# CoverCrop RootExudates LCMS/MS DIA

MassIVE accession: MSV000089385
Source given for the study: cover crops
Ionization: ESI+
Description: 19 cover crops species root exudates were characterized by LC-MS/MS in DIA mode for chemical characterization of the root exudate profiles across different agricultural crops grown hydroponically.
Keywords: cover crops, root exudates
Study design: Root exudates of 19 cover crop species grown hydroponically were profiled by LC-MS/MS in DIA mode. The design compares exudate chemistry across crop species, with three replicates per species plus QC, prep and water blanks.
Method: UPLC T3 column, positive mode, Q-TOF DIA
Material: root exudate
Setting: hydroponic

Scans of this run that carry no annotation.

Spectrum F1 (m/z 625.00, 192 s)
504.253 (261), 503.250 (959), 497.247 (143), 496.245 (508), 251.092 (642), 207.066 (203), 177.055 (137), 175.118 (140), 175.039 (165), 168.066 (154), 167.061 (999), 140.050 (365), 130.053 (145), 120.081 (200)

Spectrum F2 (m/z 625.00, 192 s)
504.253 (214), 503.250 (784), 496.244 (224), 251.092 (551), 221.082 (109), 207.066 (172), 175.119 (119), 175.040 (144), 168.065 (148), 167.061 (999), 140.050 (353), 130.052 (112), 120.081 (151), 86.097 (109)

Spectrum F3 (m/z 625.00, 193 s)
504.254 (185), 503.250 (658), 496.245 (114), 317.186 (131), 251.092 (492), 207.066 (189), 177.055 (104), 175.039 (141), 169.076 (109), 168.066 (143), 167.061 (999), 140.050 (386), 130.053 (100), 120.081 (124)

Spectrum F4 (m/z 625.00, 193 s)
504.253 (159), 503.250 (619), 317.186 (108), 251.092 (497), 207.066 (216), 177.055 (96), 175.119 (97), 175.039 (136), 169.076 (123), 168.065 (146), 167.061 (999), 140.050 (374), 120.081 (104), 86.097 (100)

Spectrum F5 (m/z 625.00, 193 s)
504.254 (162), 503.250 (587), 251.092 (483), 207.066 (200), 185.071 (95), 177.055 (110), 175.119 (88), 175.039 (131), 169.076 (140), 168.065 (154), 167.061 (999), 140.050 (393), 120.081 (81), 86.097 (82)

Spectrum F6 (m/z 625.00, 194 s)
504.253 (132), 503.250 (474), 252.095 (64), 251.092 (431), 207.066 (148), 185.071 (90), 177.055 (108), 175.118 (68), 175.040 (118), 169.076 (153), 168.065 (150), 167.061 (999), 140.050 (378), 130.053 (66)

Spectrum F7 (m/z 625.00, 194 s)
504.253 (104), 503.250 (395), 251.092 (376), 207.066 (110), 195.056 (56), 185.071 (88), 177.055 (90), 175.118 (52), 175.039 (97), 169.076 (141), 168.065 (152), 167.061 (999), 140.050 (384), 115.054 (52)

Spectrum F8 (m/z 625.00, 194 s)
504.253 (103), 503.250 (378), 252.095 (56), 251.092 (383), 207.066 (95), 195.056 (54), 185.071 (101), 177.055 (79), 175.119 (52), 175.040 (99), 169.076 (140), 168.064 (155), 167.061 (999), 140.050 (390)

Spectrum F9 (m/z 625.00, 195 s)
504.253 (123), 503.250 (425), 252.096 (72), 251.092 (479), 207.066 (109), 185.072 (99), 177.055 (85), 175.119 (61), 175.039 (115), 169.076 (150), 168.065 (150), 167.061 (999), 140.050 (387), 115.055 (60)

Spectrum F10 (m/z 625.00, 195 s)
504.252 (160), 503.250 (611), 252.095 (112), 251.092 (750), 207.066 (152), 185.071 (97), 177.055 (122), 175.118 (80), 175.039 (180), 169.076 (196), 168.065 (153), 167.061 (999), 147.045 (81), 140.050 (382)

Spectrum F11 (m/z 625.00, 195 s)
504.253 (213), 503.250 (791), 252.095 (143), 251.092 (999), 207.066 (201), 184.073 (98), 177.055 (139), 175.118 (106), 175.040 (229), 169.077 (234), 168.066 (121), 167.061 (706), 147.045 (112), 140.050 (266)

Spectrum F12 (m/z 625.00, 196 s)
504.253 (201), 503.250 (781), 252.096 (147), 251.092 (999), 207.066 (204), 184.074 (118), 177.055 (134), 175.118 (107), 175.039 (218), 169.076 (234), 167.061 (375), 160.076 (118), 140.050 (142), 86.097 (109)

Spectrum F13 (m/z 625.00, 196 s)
504.252 (170), 503.249 (647), 252.095 (149), 251.092 (999), 207.066 (198), 177.055 (105), 175.119 (98), 175.039 (225), 169.077 (247), 167.061 (169), 160.076 (148), 147.045 (95), 117.058 (142), 115.054 (94)

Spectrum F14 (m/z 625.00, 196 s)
504.253 (108), 503.250 (400), 252.095 (152), 251.092 (999), 207.066 (179), 175.039 (231), 169.077 (180), 167.062 (70), 160.076 (139), 147.044 (102), 145.052 (67), 119.049 (87), 117.058 (142), 115.054 (71)

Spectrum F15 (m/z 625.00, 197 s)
504.253 (63), 503.250 (244), 252.095 (165), 251.092 (999), 207.065 (181), 175.039 (259), 169.077 (110), 160.076 (105), 147.045 (112), 145.053 (58), 119.049 (95), 117.058 (127), 115.054 (51), 91.054 (67)

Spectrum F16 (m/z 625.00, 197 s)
504.253 (50), 503.250 (176), 252.096 (127), 251.092 (999), 207.066 (185), 175.039 (255), 169.078 (63), 160.076 (86), 147.045 (108), 145.053 (52), 128.050 (46), 119.049 (97), 117.058 (125), 91.054 (61)

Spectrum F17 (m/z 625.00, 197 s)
504.253 (42), 503.250 (154), 252.095 (115), 251.092 (999), 207.065 (142), 175.039 (192), 160.076 (83), 147.045 (82), 145.053 (49), 128.051 (56), 119.050 (75), 117.058 (139), 91.054 (51), 89.039 (43)

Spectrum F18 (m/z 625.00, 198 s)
503.250 (285), 252.096 (151), 251.092 (999), 207.066 (180), 175.039 (234), 160.076 (158), 147.045 (101), 145.053 (105), 129.058 (83), 128.050 (106), 119.049 (89), 117.058 (299), 90.046 (78), 89.039 (90)

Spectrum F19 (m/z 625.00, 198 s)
504.253 (146), 503.250 (559), 252.095 (144), 251.092 (999), 207.066 (198), 175.039 (230), 160.076 (341), 145.052 (202), 129.057 (191), 128.050 (234), 117.058 (637), 91.054 (118), 90.046 (167), 89.039 (195)

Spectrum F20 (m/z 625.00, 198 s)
504.252 (233), 503.249 (871), 251.092 (702), 207.066 (213), 175.118 (207), 175.039 (178), 160.075 (541), 145.052 (316), 129.057 (269), 128.050 (370), 117.058 (999), 102.047 (203), 90.046 (264), 89.039 (290)

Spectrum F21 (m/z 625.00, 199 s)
504.254 (232), 503.250 (852), 251.092 (322), 207.066 (166), 177.055 (148), 175.119 (222), 160.076 (548), 145.052 (325), 129.058 (295), 128.050 (364), 117.058 (999), 102.047 (185), 90.047 (267), 89.039 (310)

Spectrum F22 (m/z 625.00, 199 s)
504.253 (234), 503.250 (854), 251.093 (191), 207.066 (155), 175.118 (196), 160.076 (589), 145.053 (326), 130.062 (155), 129.058 (281), 128.051 (375), 117.058 (999), 102.047 (189), 90.046 (268), 89.039 (297)

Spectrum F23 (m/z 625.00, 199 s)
504.253 (194), 503.250 (697), 349.183 (179), 251.093 (139), 207.066 (136), 175.119 (153), 160.076 (604), 145.053 (315), 129.058 (255), 128.051 (358), 117.058 (999), 102.047 (190), 90.046 (257), 89.039 (300)

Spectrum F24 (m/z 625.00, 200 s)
504.252 (133), 503.250 (531), 349.183 (178), 207.066 (122), 175.119 (109), 160.076 (618), 145.052 (329), 129.057 (271), 128.050 (349), 118.062 (109), 117.058 (999), 102.046 (191), 90.046 (266), 89.039 (320)

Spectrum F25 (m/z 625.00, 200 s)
504.253 (106), 503.250 (409), 349.183 (175), 160.076 (623), 145.052 (328), 129.057 (260), 128.050 (340), 118.062 (108), 117.058 (999), 102.047 (180), 101.039 (104), 91.054 (96), 90.046 (259), 89.039 (318)

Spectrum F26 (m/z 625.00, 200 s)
504.254 (118), 503.250 (389), 349.183 (209), 160.076 (607), 145.052 (317), 130.061 (107), 129.057 (263), 128.050 (341), 118.062 (112), 117.058 (999), 102.047 (183), 101.039 (106), 90.046 (270), 89.039 (312)

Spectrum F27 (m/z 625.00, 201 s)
504.253 (155), 503.250 (578), 496.243 (115), 349.183 (409), 162.038 (129), 160.076 (615), 145.052 (324), 129.058 (283), 128.050 (364), 118.062 (118), 117.058 (999), 102.047 (185), 90.047 (269), 89.039 (303)

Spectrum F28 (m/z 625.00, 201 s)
504.253 (274), 503.250 (999), 496.244 (263), 349.183 (821), 175.119 (164), 162.038 (167), 160.076 (612), 145.052 (285), 129.058 (272), 128.051 (380), 117.058 (893), 102.047 (173), 90.046 (224), 89.039 (255)

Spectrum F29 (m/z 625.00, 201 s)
504.253 (270), 503.250 (999), 496.244 (353), 350.186 (138), 349.183 (861), 251.092 (150), 207.066 (138), 177.055 (118), 175.119 (135), 160.076 (252), 145.052 (132), 129.059 (118), 128.051 (179), 117.058 (364)

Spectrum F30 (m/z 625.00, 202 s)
504.253 (259), 503.250 (999), 497.248 (96), 496.245 (334), 383.113 (93), 350.187 (116), 349.183 (741), 251.093 (144), 207.066 (117), 177.055 (116), 175.119 (116), 160.076 (97), 117.058 (122), 86.097 (92)

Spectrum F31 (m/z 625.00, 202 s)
514.255 (78), 504.253 (270), 503.250 (999), 496.244 (240), 383.113 (91), 350.187 (112), 349.183 (702), 306.168 (85), 251.092 (131), 207.066 (103), 199.100 (82), 177.055 (105), 175.119 (99), 86.097 (83)

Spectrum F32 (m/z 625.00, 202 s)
504.253 (272), 503.250 (999), 496.244 (145), 383.113 (86), 350.186 (108), 349.183 (682), 306.168 (87), 251.092 (112), 207.066 (89), 199.099 (98), 198.092 (83), 177.055 (96), 175.118 (84), 86.097 (73)

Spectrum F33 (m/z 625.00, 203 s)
504.253 (278), 503.250 (999), 496.244 (81), 409.111 (100), 383.112 (83), 350.187 (104), 349.183 (717), 306.168 (87), 251.094 (95), 207.066 (91), 199.099 (108), 198.092 (95), 177.055 (88), 175.118 (83)

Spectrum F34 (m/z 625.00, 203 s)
504.253 (267), 503.250 (999), 409.111 (168), 383.114 (71), 350.187 (90), 349.183 (614), 325.108 (64), 306.169 (94), 221.081 (82), 207.065 (91), 199.099 (111), 198.092 (94), 177.055 (90), 175.119 (77)

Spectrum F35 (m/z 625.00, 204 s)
504.253 (279), 503.250 (999), 438.203 (50), 409.110 (139), 350.187 (66), 349.183 (422), 325.108 (58), 306.169 (97), 221.081 (50), 214.123 (50), 207.066 (76), 199.099 (86), 198.091 (70), 177.055 (73)

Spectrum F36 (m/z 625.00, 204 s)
505.256 (52), 504.253 (315), 503.250 (999), 438.202 (55), 409.110 (68), 363.162 (49), 350.186 (56), 349.183 (364), 325.108 (66), 306.168 (113), 305.159 (42), 207.065 (47), 199.099 (52), 177.055 (72)

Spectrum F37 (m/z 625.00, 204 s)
505.255 (39), 504.252 (255), 503.249 (999), 455.229 (39), 438.202 (52), 363.162 (43), 350.187 (74), 349.183 (477), 325.108 (63), 306.168 (110), 305.160 (42), 207.066 (34), 201.054 (32), 177.055 (67)

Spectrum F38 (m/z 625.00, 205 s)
505.256 (51), 504.253 (295), 503.477 (38), 503.250 (999), 455.229 (37), 438.202 (49), 363.162 (38), 350.187 (112), 349.183 (735), 325.108 (63), 306.168 (106), 305.159 (37), 177.055 (70), 86.097 (39)

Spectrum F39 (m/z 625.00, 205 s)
505.256 (50), 504.253 (270), 503.250 (999), 438.203 (46), 383.113 (47), 350.187 (132), 349.183 (843), 325.108 (57), 306.168 (90), 207.065 (38), 177.055 (68), 175.119 (45), 120.081 (40), 86.097 (49)

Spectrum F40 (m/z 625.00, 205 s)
504.253 (261), 503.250 (999), 496.244 (73), 383.113 (76), 350.187 (117), 349.183 (800), 325.109 (64), 306.168 (81), 221.082 (67), 207.066 (63), 177.055 (89), 175.119 (77), 120.081 (76), 86.097 (73)

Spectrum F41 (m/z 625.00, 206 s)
504.253 (268), 503.250 (999), 496.244 (113), 383.113 (118), 350.187 (81), 349.183 (514), 221.081 (110), 207.066 (100), 191.081 (87), 177.055 (124), 175.118 (132), 120.081 (126), 110.069 (81), 86.097 (100)

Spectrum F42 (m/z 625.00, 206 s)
504.253 (272), 503.249 (999), 496.243 (99), 394.231 (83), 383.113 (128), 349.183 (163), 221.081 (137), 207.066 (113), 191.081 (102), 177.055 (141), 175.118 (135), 120.081 (143), 110.069 (84), 86.097 (98)

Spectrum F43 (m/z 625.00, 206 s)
504.253 (276), 503.250 (999), 496.245 (64), 394.230 (63), 383.112 (84), 325.108 (61), 306.168 (82), 221.082 (138), 207.065 (69), 191.081 (106), 177.055 (128), 175.119 (99), 120.081 (114), 86.097 (67)

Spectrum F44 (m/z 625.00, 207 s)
504.253 (252), 503.250 (999), 394.230 (55), 383.112 (72), 347.121 (68), 325.108 (52), 306.168 (74), 221.082 (104), 207.066 (65), 191.081 (127), 177.055 (110), 175.119 (86), 120.081 (99), 86.097 (57)

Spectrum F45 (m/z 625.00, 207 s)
504.254 (277), 503.250 (999), 496.244 (58), 394.230 (69), 383.112 (88), 347.122 (90), 306.168 (68), 221.081 (98), 207.066 (74), 191.082 (147), 177.055 (132), 175.119 (103), 120.081 (125), 86.097 (67)

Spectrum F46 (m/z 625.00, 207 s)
504.253 (278), 503.250 (999), 496.243 (77), 394.231 (95), 383.113 (111), 347.122 (70), 229.119 (79), 221.081 (82), 207.066 (96), 191.081 (121), 177.055 (172), 175.119 (116), 120.081 (164), 86.097 (79)

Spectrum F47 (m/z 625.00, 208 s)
504.254 (262), 503.251 (999), 496.244 (100), 394.231 (120), 383.112 (119), 251.092 (67), 229.119 (104), 221.082 (76), 207.066 (106), 177.056 (204), 175.119 (133), 173.129 (69), 120.081 (188), 86.097 (90)

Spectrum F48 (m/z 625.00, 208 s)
504.253 (265), 503.250 (999), 496.244 (120), 436.224 (93), 394.230 (120), 383.113 (124), 229.119 (113), 221.082 (69), 207.066 (100), 177.055 (221), 175.119 (144), 173.129 (67), 120.081 (187), 86.097 (90)

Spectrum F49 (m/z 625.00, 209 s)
603.229 (48), 504.254 (271), 503.250 (999), 496.245 (87), 436.223 (98), 394.231 (79), 383.113 (77), 229.118 (84), 221.081 (48), 207.066 (64), 177.055 (218), 175.119 (87), 120.081 (119), 86.097 (61)

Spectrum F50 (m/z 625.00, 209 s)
603.229 (41), 505.256 (50), 504.253 (287), 503.477 (36), 503.250 (999), 496.244 (53), 436.223 (55), 394.231 (44), 383.113 (40), 229.119 (43), 221.082 (30), 177.055 (218), 175.119 (50), 120.081 (64)

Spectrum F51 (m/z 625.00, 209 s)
603.230 (32), 505.256 (51), 504.253 (306), 503.477 (39), 503.250 (999), 496.244 (51), 394.231 (47), 383.113 (32), 229.119 (40), 177.055 (242), 175.119 (39), 145.029 (33), 120.081 (69)

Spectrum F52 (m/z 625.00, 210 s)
505.256 (47), 504.253 (289), 503.477 (37), 503.250 (999), 496.244 (82), 394.231 (76), 383.113 (38), 229.118 (48), 207.066 (30), 177.055 (216), 175.119 (42), 145.029 (31), 120.081 (92), 114.100 (34)

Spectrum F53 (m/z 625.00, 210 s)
505.255 (47), 504.253 (264), 503.250 (999), 497.247 (43), 496.244 (147), 409.184 (48), 394.231 (147), 383.112 (57), 229.119 (92), 207.066 (46), 177.055 (187), 175.119 (67), 120.081 (125), 86.097 (45)

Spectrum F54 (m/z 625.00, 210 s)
517.265 (96), 504.253 (267), 503.250 (999), 497.247 (102), 496.245 (341), 409.183 (118), 394.231 (285), 383.112 (131), 229.119 (214), 207.066 (113), 177.055 (218), 175.119 (138), 120.081 (201), 86.097 (101)

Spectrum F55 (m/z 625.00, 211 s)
538.324 (234), 517.265 (375), 504.252 (282), 503.249 (999), 497.247 (236), 496.243 (784), 409.183 (310), 394.231 (483), 383.113 (278), 229.118 (500), 207.065 (235), 177.055 (265), 175.118 (306), 120.081 (285)

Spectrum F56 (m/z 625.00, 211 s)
538.323 (314), 517.266 (464), 504.253 (247), 503.250 (885), 497.247 (291), 496.244 (999), 409.183 (422), 394.231 (513), 383.113 (336), 229.119 (627), 207.066 (282), 175.119 (357), 120.081 (255), 86.097 (233)

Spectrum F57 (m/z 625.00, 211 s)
538.323 (282), 517.265 (256), 504.253 (258), 503.250 (938), 497.247 (295), 496.244 (999), 409.183 (398), 394.231 (385), 383.113 (292), 229.119 (620), 207.066 (243), 177.055 (256), 175.119 (384), 120.081 (193)

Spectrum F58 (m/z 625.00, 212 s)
538.322 (274), 504.254 (188), 503.250 (744), 497.247 (294), 496.244 (999), 409.183 (349), 394.231 (340), 383.113 (227), 229.119 (540), 207.066 (212), 177.055 (179), 175.119 (408), 120.081 (160), 86.096 (156)

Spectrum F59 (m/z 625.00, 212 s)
538.323 (240), 503.250 (364), 497.247 (280), 496.244 (999), 433.204 (135), 409.183 (273), 396.203 (113), 394.230 (258), 383.113 (172), 229.118 (450), 207.066 (172), 175.119 (298), 120.081 (112), 86.097 (127)

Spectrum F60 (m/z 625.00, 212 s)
538.324 (229), 503.249 (157), 497.247 (283), 496.244 (999), 479.220 (119), 433.205 (132), 409.183 (235), 396.202 (109), 394.231 (254), 383.113 (146), 229.119 (437), 207.066 (161), 175.119 (197), 86.097 (122)
